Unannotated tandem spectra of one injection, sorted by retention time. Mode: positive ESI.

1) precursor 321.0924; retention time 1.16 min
62.9828:100 219.0248:5 229.0090:15 233.0402:51 234.0434:3 247.0557:3

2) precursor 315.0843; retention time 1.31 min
80.9487:7 135.0034:11 150.9772:100 152.9751:4 174.0139:15 195.9959:3 233.0514:8

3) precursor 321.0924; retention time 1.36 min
62.9828:100 219.0242:3 229.0089:13 233.0402:49 234.0437:2

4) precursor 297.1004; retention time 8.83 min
61.0451:5 64.9081:4 95.9669:5 133.0652:5 211.0586:47 225.0742:10 271.0794:37 297.1002:100

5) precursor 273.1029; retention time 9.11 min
255.0918:1 273.1028:100

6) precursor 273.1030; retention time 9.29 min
245.1076:1 273.1028:100

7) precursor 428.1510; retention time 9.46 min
234.1031:3 256.0871:11 271.0871:7 272.0946:3 284.0823:3 285.0903:79 286.0934:12 286.1218:3 300.1012:9 385.1452:17 386.1480:5 400.1431:11 401.1480:3 428.1512:100

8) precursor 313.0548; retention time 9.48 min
59.0615:1 201.0467:1 209.1179:5 210.1217:1 219.0574:3 237.1126:4 238.1162:1 253.0184:11 254.0219:1 255.0153:3 273.1028:15 297.1145:2 313.0549:100

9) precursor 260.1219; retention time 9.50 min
118.0657:9 130.0659:3 144.0686:6 145.0763:5 186.0669:60 187.0704:5 245.1079:16 257.1041:3 258.1115:100 260.1184:3

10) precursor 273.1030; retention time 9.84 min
271.0868:1 273.1028:100

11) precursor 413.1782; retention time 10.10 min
59.0615:95 92.0432:3 99.0815:2 119.0861:45 269.0947:8 270.1026:11 271.1111:13 287.1292:3 355.1253:100 356.1284:18

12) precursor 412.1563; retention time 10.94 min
255.0922:11 256.0995:3 271.1111:2 273.1026:3 384.1502:100 385.1535:28 386.1573:3 412.1564:13

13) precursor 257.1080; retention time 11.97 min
157.0134:1 257.1078:100

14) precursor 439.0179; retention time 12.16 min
59.0614:5 264.0593:7 265.0673:24 296.0317:26 297.0398:80 298.0431:11 299.0349:2 328.0037:100 329.0112:84 329.9971:3 330.0154:10 331.0078:5 439.0182:31

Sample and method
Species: Homo sapiens
Instrument: Q Exactive
Time: 24 h
Treatment: Butyrate
Material: cultured cells
Project: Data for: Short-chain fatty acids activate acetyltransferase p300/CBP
